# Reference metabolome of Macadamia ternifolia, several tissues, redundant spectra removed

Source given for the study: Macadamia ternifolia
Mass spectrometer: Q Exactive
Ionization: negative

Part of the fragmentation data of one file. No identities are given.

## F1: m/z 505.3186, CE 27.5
57.033 [19] 59.013 [13] 97.065 [34] 111.080 [16] 151.112 [140] 153.128 [31] 167.108 [16] 169.123 [329] 170.126 [16] 179.144 [17] 181.123 [24] 195.102 [24] 197.118 [22] 207.139 [23] 213.113 [253] 214.117 [17] 215.129 [12] 227.129 [12] 247.207 [41] 273.186 [20] 281.212 [16] 291.197 [250] 292.201 [28] 309.208 [1000] 310.211 [98] 443.317 [25] 487.307 [46] 505.318 [163]

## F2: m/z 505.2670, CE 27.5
55.018 [31] 59.013 [188] 71.013 [465] 72.992 [25] 73.028 [182] 83.013 [58] 85.028 [204] 87.008 [24] 89.023 [132] 95.013 [37] 97.029 [25] 99.008 [94] 101.023 [317] 113.024 [170] 125.024 [48] 133.029 [58] 137.060 [90] 149.045 [34] 159.029 [30] 161.024 [291] 161.045 [159] 181.050 [36] 233.067 [33] 293.089 [32] 343.105 [28] 373.224 [258] 374.227 [37] 505.267 [1000]

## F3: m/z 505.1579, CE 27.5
59.013 [719] 69.033 [67] 71.013 [688] 73.028 [125] 75.008 [65] 78.958 [130] 85.028 [98] 89.023 [800] 91.018 [59] 93.033 [95] 96.959 [559] 96.969 [250] 97.029 [118] 99.008 [174] 101.024 [241] 113.023 [115] 113.035 [111] 115.039 [75] 121.029 [91] 125.024 [491] 131.034 [105] 137.024 [88] 149.045 [174] 151.040 [830] 191.056 [109] 233.067 [375] 293.088 [1000] 294.092 [86]

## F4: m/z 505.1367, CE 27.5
59.013 [16] 71.013 [20] 108.021 [348] 123.008 [12] 123.044 [151] 132.021 [106] 133.029 [33] 134.037 [100] 135.045 [30] 149.060 [21] 152.011 [775] 153.014 [29] 160.016 [409] 161.024 [94] 165.019 [12] 166.027 [29] 167.035 [1000] 168.038 [46] 175.040 [433] 176.044 [23] 179.035 [28] 181.050 [26] 193.050 [91] 221.045 [16] 323.078 [133] 337.094 [563] 338.098 [52] 505.138 [81]

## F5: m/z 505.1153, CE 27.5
121.029 [1000] 122.032 [42] 181.066 [28] 197.061 [29] 207.045 [11] 225.056 [25] 313.073 [44] 383.078 [13] 417.099 [84] 418.105 [13] 505.116 [94]

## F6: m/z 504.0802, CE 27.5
59.012 [59] 78.958 [172] 89.023 [37] 96.959 [647] 96.969 [375] 98.024 [506] 98.955 [29] 99.019 [22] 101.023 [21] 179.055 [22] 196.040 [49] 206.118 [22] 207.032 [166] 208.040 [420] 209.043 [34] 224.035 [85] 234.020 [39] 235.027 [25] 236.035 [139] 243.029 [42] 252.031 [532] 253.012 [112] 253.035 [30] 262.015 [1000] 263.018 [73] 279.017 [24] 306.005 [36] 324.016 [154]

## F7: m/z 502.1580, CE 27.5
59.013 [14] 71.013 [10] 85.028 [95] 87.008 [19] 93.034 [33] 96.969 [12] 111.044 [10] 127.039 [21] 173.045 [12] 191.056 [1000] 192.059 [49]

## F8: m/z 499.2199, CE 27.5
57.033 [33] 59.013 [100] 71.013 [259] 83.013 [51] 85.028 [41] 87.008 [53] 99.008 [172] 111.008 [72] 112.987 [462] 115.003 [67] 124.988 [77] 127.075 [52] 142.998 [1000] 145.014 [34] 153.091 [53] 153.990 [54] 171.102 [69] 173.009 [564] 174.013 [35] 175.024 [47] 185.118 [83] 197.118 [85] 209.118 [336] 289.181 [38] 307.192 [545] 308.196 [56] 325.203 [853] 326.206 [111]

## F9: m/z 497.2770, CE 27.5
57.033 [10] 59.013 [10] 73.028 [47] 78.958 [15] 85.065 [23] 97.065 [19] 99.080 [68] 101.060 [30] 113.060 [86] 113.097 [11] 115.076 [1000] 116.079 [41] 125.061 [10] 129.055 [19] 143.071 [84] 152.995 [19] 159.066 [58] 181.123 [17] 211.133 [11] 240.137 [13] 245.044 [30] 247.207 [28] 281.213 [12] 291.197 [160] 292.201 [19] 309.208 [949] 310.212 [113] 497.276 [20]

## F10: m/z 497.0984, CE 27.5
71.013 [65] 73.028 [13] 78.985 [42] 79.956 [98] 80.964 [508] 85.028 [29] 87.008 [20] 94.980 [128] 97.028 [10] 101.024 [12] 106.980 [29] 121.029 [19] 122.975 [22] 125.023 [19] 134.975 [33] 148.991 [48] 152.986 [37] 153.056 [18] 164.986 [82] 183.030 [10] 197.045 [40] 206.998 [19] 225.007 [96] 242.044 [14] 257.068 [35] 299.044 [34] 317.055 [173] 497.098 [1000]

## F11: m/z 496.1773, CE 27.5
58.029 [44] 59.013 [86] 61.987 [55] 70.029 [67] 71.013 [47] 72.044 [69] 74.024 [159] 99.055 [100] 108.021 [83] 109.029 [183] 139.112 [43] 141.066 [353] 143.046 [104] 153.019 [80] 183.102 [87] 185.056 [181] 240.107 [113] 255.031 [70] 266.122 [53] 283.026 [169] 299.057 [52] 308.133 [113] 312.082 [44] 326.145 [50] 334.056 [44] 452.186 [77] 461.110 [180] 496.177 [1000]

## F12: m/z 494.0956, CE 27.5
59.013 [12] 61.987 [1000] 71.013 [11] 227.035 [51] 255.030 [69] 256.037 [15] 284.033 [88] 285.041 [84] 332.049 [10] 431.099 [199] 432.103 [25]
